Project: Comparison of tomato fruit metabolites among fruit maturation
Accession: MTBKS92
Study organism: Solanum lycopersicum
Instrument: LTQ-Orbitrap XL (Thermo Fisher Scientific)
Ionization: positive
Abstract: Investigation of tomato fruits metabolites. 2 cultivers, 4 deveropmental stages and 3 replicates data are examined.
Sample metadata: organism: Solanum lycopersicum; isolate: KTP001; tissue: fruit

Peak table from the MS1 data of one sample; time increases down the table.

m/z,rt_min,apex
229.180,15.21,4.2e4
577.769,15.21,4.2e4
211.169,15.21,3.6e4
212.165,15.24,4.3e4
435.128,15.24,4.1e4
577.945,15.24,4.0e4
630.277,15.30,8.9e4
414.233,15.30,4.5e4
578.141,15.36,3.8e4
578.008,15.36,3.7e4
241.143,15.39,6.4e4
235.176,15.39,4.8e4
167.107,15.42,1.5e5
364.197,15.42,1.4e5
347.170,15.42,1.1e5
121.101,15.42,9.7e4
378.176,15.42,6.9e4
286.111,15.42,6.8e4
123.117,15.42,4.9e4
223.133,15.42,4.2e4
185.117,15.45,1.6e5
329.159,15.45,9.6e4
199.289,15.45,7.7e4
627.156,15.45,7.5e4
103.112,15.45,5.3e4
303.090,15.45,5.2e4
195.138,15.45,4.1e4
312.123,15.45,3.7e4
578.235,15.45,3.5e4
282.079,15.48,6.8e4
303.050,15.48,5.8e4
199.286,15.48,4.1e4
319.139,15.51,2.2e5
231.050,15.51,1.7e5
301.128,15.51,8.7e4
578.131,15.51,4.0e4
394.095,15.54,1.5e5
273.076,15.54,1.4e5
327.071,15.54,6.1e4
359.131,15.57,3.8e4
306.191,15.60,4.7e4
377.180,15.60,4.0e4
578.043,15.60,3.5e4
195.088,15.63,2.9e5
245.138,15.63,7.3e4
493.218,15.63,7.1e4
380.191,15.63,5.9e4
521.249,15.63,4.8e4
267.159,15.63,4.0e4
520.333,15.63,4.0e4
476.191,15.66,1.2e5
201.112,15.66,5.9e4
262.165,15.66,3.6e4
424.218,15.66,3.4e4
533.259,15.69,9.8e4
371.206,15.69,4.5e4
754.340,15.69,3.4e4
642.277,15.72,7.5e4
199.289,15.72,7.0e4
290.233,15.78,1.5e5
227.164,15.81,2.3e5
492.186,15.81,5.5e4
127.112,15.81,4.7e4
169.122,15.81,4.1e4
577.837,15.81,3.7e4
577.943,15.81,3.7e4
441.144,15.81,3.4e4
312.123,15.85,9.6e4
328.118,15.85,6.2e4
577.894,15.85,3.7e4
327.054,15.91,4.7e4
550.177,15.91,4.0e4
327.058,15.94,5.8e4
408.259,15.97,9.3e4
457.155,15.97,4.0e4
201.149,16.00,1.5e5
638.266,16.00,1.4e5
380.228,16.03,8.8e4
363.201,16.03,7.6e4
327.042,16.03,4.0e4
679.187,16.12,6.7e4
858.267,16.12,5.3e4
400.244,16.12,4.9e4
578.046,16.12,4.3e4
265.143,16.15,2.3e5
451.123,16.15,1.4e5
250.191,16.15,5.3e4
444.223,16.15,4.2e4
289.071,16.18,9.1e4
738.282,16.18,5.5e4
689.335,16.18,4.1e4
325.113,16.21,1.3e5
344.149,16.23,6.2e4
578.150,16.23,3.6e4
597.182,16.29,3.9e4
303.090,16.32,2.5e5
235.185,16.32,3.9e4
509.176,16.35,5.4e4
662.287,16.39,3.7e4
187.133,16.39,3.4e4
199.289,16.42,6.5e4
327.056,16.42,5.0e4
247.133,16.42,3.9e4
235.175,16.42,3.8e4
427.196,16.42,3.4e4
327.075,16.45,5.7e4
578.067,16.45,3.4e4
578.031,16.48,4.0e4
371.206,16.54,1.5e5
533.259,16.57,2.2e5
209.154,16.57,6.8e4
578.162,16.57,6.5e4
348.186,16.60,9.5e4
169.122,16.60,7.3e4
299.058,16.60,4.4e4
597.145,16.60,3.7e4
303.050,16.63,2.5e5
535.275,16.63,1.1e5
273.076,16.63,6.5e4
366.212,16.63,5.0e4
564.359,16.63,3.5e4
373.222,16.66,6.6e4
465.103,16.66,5.9e4
211.169,16.66,4.3e4
348.274,16.72,3.8e4
327.081,16.72,3.7e4
316.118,16.78,1.5e5
304.248,16.78,9.9e4
577.842,16.81,4.1e4
102.128,16.81,4.0e4
199.283,16.84,7.6e4
432.186,16.84,5.5e4
327.072,16.87,5.2e4
327.057,16.91,4.6e4
287.055,16.94,1.1e5
449.108,16.94,4.3e4
538.228,16.94,3.5e4
611.161,16.97,1.5e5
284.128,17.00,2.0e5
446.181,17.00,1.8e5
274.201,17.00,4.0e4
577.802,17.00,3.9e4
302.196,17.00,3.6e4
108.044,17.00,3.5e4
315.134,17.03,9.7e4
235.176,17.03,7.4e4
199.282,17.03,5.3e4
235.185,17.03,4.8e4
235.175,17.03,4.2e4
577.898,17.06,3.9e4
577.738,17.06,3.6e4
327.053,17.09,5.2e4
436.218,17.09,4.2e4
462.176,17.09,4.0e4
577.909,17.12,3.4e4
199.285,17.15,7.2e4
628.298,17.15,5.0e4
577.957,17.15,4.6e4
231.050,17.15,3.7e4
327.061,17.18,5.7e4
167.013,17.18,4.5e4
577.855,17.18,3.6e4
335.113,17.18,3.6e4
577.982,17.18,3.5e4
195.088,17.22,2.9e5
145.050,17.22,2.8e5
580.160,17.22,1.2e5
470.260,17.22,7.9e4
503.249,17.22,6.2e4
318.227,17.22,4.6e4
291.180,17.22,4.4e4
364.233,17.22,4.2e4
213.149,17.22,4.1e4
352.233,17.22,4.0e4
316.212,17.22,3.5e4
304.175,17.22,3.4e4
199.283,17.25,7.4e4
276.163,17.25,5.1e4
475.217,17.25,4.9e4
209.154,17.25,4.5e4
362.217,17.25,3.9e4
235.185,17.25,3.9e4
610.395,17.31,2.2e5
325.113,17.31,1.6e5
457.155,17.31,1.2e5
1228.596,17.31,5.8e4
577.866,17.31,4.8e4
422.852,17.31,4.1e4
577.813,17.31,3.5e4
490.228,17.37,6.6e4
199.286,17.37,6.2e4
577.927,17.37,4.3e4
578.075,17.37,4.2e4
578.089,17.37,3.4e4
473.202,17.40,1.5e5
207.138,17.40,9.1e4
523.138,17.40,8.0e4
137.096,17.40,6.1e4
455.191,17.40,4.0e4
578.119,17.40,3.8e4
